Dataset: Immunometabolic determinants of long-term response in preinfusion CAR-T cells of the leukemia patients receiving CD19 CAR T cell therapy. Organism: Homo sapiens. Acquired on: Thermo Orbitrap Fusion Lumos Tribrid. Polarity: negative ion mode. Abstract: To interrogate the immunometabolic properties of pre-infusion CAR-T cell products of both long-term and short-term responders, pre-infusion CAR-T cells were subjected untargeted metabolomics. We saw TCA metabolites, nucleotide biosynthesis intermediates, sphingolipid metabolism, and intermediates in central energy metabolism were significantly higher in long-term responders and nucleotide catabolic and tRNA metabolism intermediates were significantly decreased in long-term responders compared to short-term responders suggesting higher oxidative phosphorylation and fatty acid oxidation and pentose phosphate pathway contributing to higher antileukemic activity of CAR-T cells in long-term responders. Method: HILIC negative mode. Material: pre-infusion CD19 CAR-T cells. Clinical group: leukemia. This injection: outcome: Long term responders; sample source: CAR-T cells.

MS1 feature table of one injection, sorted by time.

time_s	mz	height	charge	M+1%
409	85.9996	2.9e4	-	-
409	231.0877	2.7e4	-	-
409	154.0147	2.6e4	-	-
409	245.1032	2.6e4	-	-
409	209.0795	2.6e4	-	-
410	123.1158	2.2e5	-	-
410	202.0898	2.2e5	-	-
410	87.0452	1.6e5	-	-
410	232.9791	1.5e5	-	-
410	116.0717	8.6e4	-	-
410	175.0613	5.2e4	-	-
410	215.0923	4.1e4	-	-
410	306.2011	3.6e4	-	-
410	271.2332	3.3e4	-	-
410	220.1097	3.3e4	-	-
411	173.0819	1.6e5	-	-
411	180.0667	9.0e4	-	-
411	163.0612	7.2e4	-	-
411	368.1562	6.0e4	-	-
411	142.0873	3.2e4	-	-
411	242.1762	2.9e4	-	-
411	104.0098	1.3e5	-	-
411	350.0834	4.7e4	-	-
411	271.9628	3.3e4	-	-
412	268.0802	2.5e5	1	11
412	360.0426	3.3e4	-	-
412	156.0014	2.7e4	-	-
412	292.8914	1.6e5	-	-
412	105.0163	6.5e4	-	-
412	293.8909	3.9e4	-	-
412	254.9063	3.6e4	-	-
412	123.0220	2.8e4	-	-
412	294.8884	2.7e4	-	-
413	317.0645	2.5e5	1	9
413	254.9610	2.4e5	-	-
413	286.9120	1.5e5	-	-
413	310.9022	8.8e4	-	-
413	133.0143	8.0e4	-	-
413	181.9662	5.0e4	-	-
413	333.0741	3.2e4	-	-
413	315.9275	3.1e4	-	-
413	79.9573	1.9e5	-	-
413	215.0326	1.6e5	-	-
413	314.9280	1.5e5	-	-
413	344.0835	1.4e5	-	-
413	221.0527	1.1e5	-	-
413	276.9429	9.6e4	-	-
413	271.0040	8.3e4	-	-
413	336.9098	7.9e4	-	-
413	336.9643	6.2e4	-	-
413	306.0864	5.7e4	-	-
413	396.9307	4.8e4	-	-
413	374.8944	4.1e4	-	-
414	115.0401	2.8e5	-	-
414	208.9844	1.8e5	-	-
414	358.9462	1.1e5	-	-
414	288.0134	9.2e4	-	-
414	114.0561	7.9e4	-	-
414	418.9130	5.8e4	-	-
414	118.0299	5.5e4	-	-
414	278.9974	4.9e4	-	-
414	358.8917	4.3e4	-	-
414	440.8943	4.0e4	-	-
414	500.9159	2.8e4	-	-
414	452.0200	1.6e5	-	-
414	370.0165	1.3e5	-	-
414	237.0910	8.7e4	-	-
414	440.9493	8.2e4	-	-
414	522.9524	8.0e4	-	-
414	94.0298	6.4e4	-	-
414	76.9700	6.0e4	-	-
414	178.9838	4.6e4	-	-
414	210.0383	3.4e4	-	-
414	123.0565	2.6e4	-	-
415	194.9890	2.6e5	-	-
415	341.1089	1.4e5	-	-
415	452.1344	5.6e4	-	-
415	390.0008	5.2e4	-	-
415	116.0255	2.3e5	-	-
415	303.0694	8.4e4	-	-
416	179.0560	1.6e5	-	-
417	141.0326	2.8e5	-	-
418	390.0343	2.3e5	-	-
418	70.3386	2.2e5	-	-
418	446.9816	2.7e5	-	-
418	76.2557	2.0e5	-	-
418	73.6547	1.8e5	-	-
418	117.2576	1.7e5	-	-
418	79.4493	1.3e5	-	-
418	690.9960	1.2e5	-	-
419	756.0429	2.9e5	-	-
419	70.3392	2.6e5	-	-
419	133.0021	2.2e5	-	-
419	79.4508	2.0e5	-	-
419	96.7566	1.9e5	-	-
419	171.0274	1.5e5	-	-
419	117.2594	1.4e5	-	-
419	99.0063	1.3e5	-	-
419	78.3899	1.2e5	-	-
420	76.2570	2.4e5	-	-
